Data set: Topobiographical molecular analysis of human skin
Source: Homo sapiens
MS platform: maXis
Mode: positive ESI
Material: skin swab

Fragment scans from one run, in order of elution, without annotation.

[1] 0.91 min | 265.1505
       m/z  Abund (%)
   109.065          3
   109.100          3
   116.016          9
   144.011         15
   145.068          6
   162.022        100
   163.025          6
   164.020          5
   248.096         38
   249.095          3

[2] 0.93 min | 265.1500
       m/z  Abund (%)
   116.016          7
   144.009         13
   145.067          5
   162.022        100
   163.024          5
   164.016          7
   230.083          5
   248.095         25
   249.096          8
   250.092          4

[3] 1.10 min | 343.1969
       m/z  Abund (%)
   105.033         32
   105.991          5
   163.075        100
   164.077         11
   202.088          4
   224.098          6
   270.112          4
   284.845          4
   299.205          4
   308.004          4

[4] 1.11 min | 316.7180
       m/z  Abund (%)
   105.032         24
   106.040          7
   138.995          5
   149.059        100
   150.062         16
   162.018          4
   165.099          4
   224.953          4
   231.095          4
   276.058          5

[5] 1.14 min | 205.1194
       m/z  Abund (%)
   115.055         11
   117.055         11
   118.063         24
   131.074          8
   143.071         20
   144.079          8
   146.060         25
   147.063          9
   188.070        100
   189.074         20

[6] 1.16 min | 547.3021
       m/z  Abund (%)
   118.065         17
   132.082         18
   144.083         10
   146.061         47
   147.061         11
   188.070         82
   189.073         22
   205.097        100
   206.100         28
   337.103         38

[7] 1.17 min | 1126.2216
       m/z  Abund (%)
   116.063          9
   132.084          8
   146.056         29
   160.098         10
   188.071        100
   205.097         98
   206.102         28
   548.172         11
   922.008         62
   923.015         10

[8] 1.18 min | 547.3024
       m/z  Abund (%)
   118.065          7
   144.081         10
   146.058         46
   147.065         11
   170.057          7
   188.069         56
   189.073         14
   205.096        100
   206.101         11
   337.104         17

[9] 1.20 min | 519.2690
       m/z  Abund (%)
   118.065         15
   144.078         13
   146.059         54
   147.060          7
   159.092          6
   170.060         11
   188.069         64
   189.075         12
   205.096        100
   206.098         20

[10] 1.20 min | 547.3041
       m/z  Abund (%)
   118.063         19
   132.081         12
   144.083         17
   146.060         69
   188.070         63
   189.072         16
   205.098        100
   206.100         12
   337.101         28
   338.107          7

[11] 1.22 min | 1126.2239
       m/z  Abund (%)
   146.060         13
   160.078          8
   188.070        100
   189.074         12
   205.097         73
   206.098         14
   376.450          7
   485.076          8
   856.608          7
   922.015         23

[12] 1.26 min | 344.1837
       m/z  Abund (%)
   105.034         49
   106.038         18
   142.996          6
   163.075        100
   164.077         18
   235.065          6
   243.055          6
   255.134          6
   315.174          6
   328.131          6

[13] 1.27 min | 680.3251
       m/z  Abund (%)
   110.074          7
   158.925          6
   337.104         92
   338.106         16
   339.109          8
   365.137        100
   366.136         46
   367.139         12
   511.592          7
   526.064          7

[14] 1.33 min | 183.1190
       m/z  Abund (%)
    97.967         84
   102.005         33
   118.047         50
   123.045         34
   125.062         45
   136.073         38
   147.083         30
   156.138         43
   165.089        100
   167.103         28

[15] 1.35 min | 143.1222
       m/z  Abund (%)
    91.055          6
    97.101         19
    98.970          7
   105.068         11
   107.085         47
   125.060          7
   125.096        100
   126.098         15
   139.065          7
   141.111         13

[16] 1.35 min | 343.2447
       m/z  Abund (%)
   105.033         39
   163.075         90
   164.079          6
   182.812          4
   183.098        100
   184.102         11
   199.033          4
   217.060          4
   283.096          4
   308.178          4

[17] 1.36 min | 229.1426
       m/z  Abund (%)
   105.035          8
   116.071         12
   118.087         52
   137.117          6
   151.111          8
   173.050          7
   183.112        100
   184.111         11
   193.121          6
   211.110          8

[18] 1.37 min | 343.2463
       m/z  Abund (%)
   101.983          3
   105.034         44
   106.040          6
   163.075         52
   164.080         10
   165.085          7
   183.099        100
   184.103          6
   185.104          5
   314.176          3

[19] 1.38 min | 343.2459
       m/z  Abund (%)
   105.033         27
   106.036          2
   136.074          3
   163.075         68
   164.079          8
   164.123          2
   165.091          3
   183.099        100
   184.101          5
   287.101          2

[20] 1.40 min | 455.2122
       m/z  Abund (%)
   113.018          9
   130.051          9
   215.045          9
   217.076         11
   229.119         24
   297.038          9
   325.100        100
   326.100         18
   327.094         19
   437.152         17

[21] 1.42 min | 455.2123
       m/z  Abund (%)
   143.108         14
   229.120         10
   265.080          9
   297.039         15
   314.091          9
   325.100        100
   326.101         16
   327.098         10
   381.144         10
   437.149         21

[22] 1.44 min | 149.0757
       m/z  Abund (%)
   105.034        100
   113.962          9
   118.048         15
   122.046          9
   123.038          9
   124.033         10
   128.019          9
   132.006         15
   132.044          9
   137.026          9

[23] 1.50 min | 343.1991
       m/z  Abund (%)
   105.033         37
   106.036         12
   107.038          5
   118.089          5
   156.076          5
   163.042          5
   163.075        100
   164.079         16
   183.100         19
   199.061          5

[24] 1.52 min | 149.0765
       m/z  Abund (%)
    95.021         20
   105.035        100
   107.085         21
   108.031         25
   118.043         21
   122.849         24
   130.007         31
   130.051         29
   133.057         29
   137.031         29

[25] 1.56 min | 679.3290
       m/z  Abund (%)
   145.024          5
   336.157          6
   337.105         52
   338.104          6
   339.112         10
   365.136        100
   366.136         26
   367.138         10
   385.079          4
   588.791          5

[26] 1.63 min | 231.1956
       m/z  Abund (%)
   116.070         28
   132.100        100
   167.068         42
   185.164         42
   186.170         18
   213.102         18
   215.065         18
   218.046         18
   222.049         22
   229.152         22

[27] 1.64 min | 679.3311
       m/z  Abund (%)
   301.082          4
   332.003          5
   337.105         37
   338.109          5
   365.135        100
   366.138         24
   367.132          5
   368.149          6
   395.075          4
   466.085          4

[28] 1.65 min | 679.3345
       m/z  Abund (%)
   180.009          4
   203.893          4
   337.103         48
   338.104         15
   365.135        100
   366.137         32
   367.144          6
   456.682          4
   518.559          4
   651.562          4

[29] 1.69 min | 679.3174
       m/z  Abund (%)
   145.060          4
   213.084          4
   337.102         46
   338.110          9
   365.136        100
   366.139         18
   430.922          4
   459.989          4
   506.930          4
   592.588          4

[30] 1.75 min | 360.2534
       m/z  Abund (%)
   105.033          8
   106.035          5
   123.045          6
   132.100          5
   163.075        100
   164.079         10
   199.115          7
   199.182         17
   243.135          6
   325.197          5

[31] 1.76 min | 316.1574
       m/z  Abund (%)
   105.033         32
   106.036         11
   109.065          4
   149.059        100
   150.062         24
   178.090          5
   195.065          6
   210.085          5
   297.087          5
   314.091          4

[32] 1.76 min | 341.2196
       m/z  Abund (%)
   105.034         28
   110.072          6
   163.075        100
   164.075          7
   184.110          5
   209.075          5
   209.095          5
   314.687          6
   339.109         14
   339.153          6

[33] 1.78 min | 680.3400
       m/z  Abund (%)
   292.139          4
   337.106         44
   339.107          4
   365.135        100
   366.140         18
   367.136          5
   405.017          4
   550.632          4
   678.571          4
   678.788          4

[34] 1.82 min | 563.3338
       m/z  Abund (%)
   110.066          3
   249.157        100
   250.161         10
   251.169          8
   337.104         12
   338.105          4
   365.138          8
   447.223          4
   464.079          3
   561.227          3

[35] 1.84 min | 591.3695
       m/z  Abund (%)
   154.073          4
   249.157        100
   250.157         20
   252.136          5
   365.138         27
   366.141          7
   368.183          4
   400.087          5
   539.405          5
   561.868          5

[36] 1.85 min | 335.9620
       m/z  Abund (%)
   159.112         58
   182.114         49
   183.081         41
   199.067         50
   248.105         42
   252.131         42
   270.145         64
   331.677        100
   331.910         39
   332.163         39

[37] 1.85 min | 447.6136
       m/z  Abund (%)
   129.100         54
   138.064         21
   141.096         19
   225.112         19
   249.156        100
   253.090         32
   281.079         20
   334.137         20
   355.147         25
   423.194         23

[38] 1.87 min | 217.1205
       m/z  Abund (%)
   115.052          5
   118.072          5
   127.054          5
   143.074         17
   144.081        100
   145.083         17
   155.061          5
   171.091          5
   173.107         12
   183.060          5

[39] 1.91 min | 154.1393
       m/z  Abund (%)
    98.059         65
   107.050         32
   109.101         54
   111.080         37
   113.964         47
   115.041         35
   119.053         35
   122.025        100
   140.031         43
   152.115         38

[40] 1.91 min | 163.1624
       m/z  Abund (%)
   105.035        100
   106.036         36
   123.086         41
   125.105         69
   129.096         41
   131.055         41
   140.054         48
   142.132         52
   144.056         41
   161.065         45

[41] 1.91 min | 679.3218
       m/z  Abund (%)
   110.069          6
   337.105         56
   338.106         15
   365.136        100
   366.137         23
   367.139          8
   495.115          5
   532.524          5
   615.367          5
   664.050          5

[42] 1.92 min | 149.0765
       m/z  Abund (%)
    94.041         19
   105.034        100
   108.996         15
   115.076         16
   132.002         23
   138.040         16
   139.054         16
   141.065         17
   147.086         17
   147.105         16

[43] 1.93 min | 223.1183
       m/z  Abund (%)
   105.037         86
   106.067         69
   119.051         75
   164.987         69
   165.051         67
   166.064         69
   175.070         69
   199.039         67
   205.086        100
   221.060         67

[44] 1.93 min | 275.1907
       m/z  Abund (%)
   111.080         73
   128.106         15
   129.066         38
   130.049         69
   147.076         64
   173.053         13
   205.099         16
   240.122         30
   257.151        100
   258.153         17

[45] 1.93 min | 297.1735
       m/z  Abund (%)
   120.080         23
   123.052         28
   152.032         24
   166.085         59
   169.058        100
   195.041         20
   211.069         28
   257.249         40
   279.128         99
   280.117         69

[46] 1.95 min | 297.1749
       m/z  Abund (%)
   123.051          9
   151.045         13
   169.057         43
   169.083          9
   195.036         15
   211.068         30
   252.120         12
   262.107          9
   279.131        100
   280.115         60

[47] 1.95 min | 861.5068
       m/z  Abund (%)
   183.045         25
   185.024          5
   201.053         15
   203.032          5
   268.096          9
   269.080          6
   329.115         12
   587.259        100
   588.262         25
   589.260          8

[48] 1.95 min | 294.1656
       m/z  Abund (%)
    97.992          8
   169.060         10
   221.086         21
   251.107          9
   252.091          9
   269.112         12
   276.123        100
   277.127         11
   280.110          8
   285.127         28

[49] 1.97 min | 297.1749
       m/z  Abund (%)
   123.054         11
   151.048         11
   152.032         15
   169.059         54
   170.060         10
   195.037         13
   211.071         13
   262.104         19
   279.130        100
   280.115         52

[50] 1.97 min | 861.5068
       m/z  Abund (%)
   183.045         22
   201.054         18
   225.053          6
   227.034          5
   251.071          6
   268.097         20
   329.112         15
   587.260        100
   588.262         24
   589.267         11

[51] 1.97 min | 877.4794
       m/z  Abund (%)
   199.016         30
   217.026         18
   231.004         10
   243.005         12
   283.074          9
   311.069         16
   602.226         26
   603.231        100
   604.235         40
   605.241         13

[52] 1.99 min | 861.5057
       m/z  Abund (%)
   183.043         17
   185.023          8
   201.055         11
   219.070          7
   268.097          7
   329.114         13
   373.104         10
   587.260        100
   588.264         30
   589.267         11

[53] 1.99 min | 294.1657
       m/z  Abund (%)
   123.046          6
   139.038          7
   185.022          9
   203.033          8
   221.087         18
   269.118         11
   276.123        100
   277.124         10
   280.115          7
   285.129         26

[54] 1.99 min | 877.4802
       m/z  Abund (%)
   199.016         44
   217.027         15
   224.993         11
   243.010         13
   267.079          9
   601.235         10
   602.227         41
   603.233        100
   604.236         29
   605.235         17

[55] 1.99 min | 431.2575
       m/z  Abund (%)
   130.049         15
   147.078         13
   183.044         18
   201.053         26
   219.064         15
   257.150         86
   258.151         14
   275.161        100
   276.162         13
   329.111         16

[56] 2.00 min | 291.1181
       m/z  Abund (%)
   123.044         50
   139.039        100
   140.042          9
   147.043         14
   161.062          4
   165.055         18
   169.051          5
   181.049          5
   207.065         18
   273.074          5

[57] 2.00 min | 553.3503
       m/z  Abund (%)
   116.016         23
   130.050         33
   162.021         21
   257.150         75
   258.152         21
   262.111         26
   275.160        100
   276.163         22
   279.136         93
   297.140         24

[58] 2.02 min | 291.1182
       m/z  Abund (%)
   115.054          5
   123.044         53
   139.039        100
   140.043          5
   147.044         19
   151.039          5
   165.054         21
   181.049          4
   207.065         18
   273.075          4

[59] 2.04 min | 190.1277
       m/z  Abund (%)
   101.024          6
   101.092          7
   125.105          9
   137.063          6
   142.137          6
   144.101        100
   145.105         14
   151.047          6
   173.098          6
   184.154         13

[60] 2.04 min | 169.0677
       m/z  Abund (%)
   109.027         27
   109.065         13
   110.030         11
   111.008         24
   125.059         11
   126.031         25
   141.055        100
   142.060         12
   143.058          9
   151.042          9
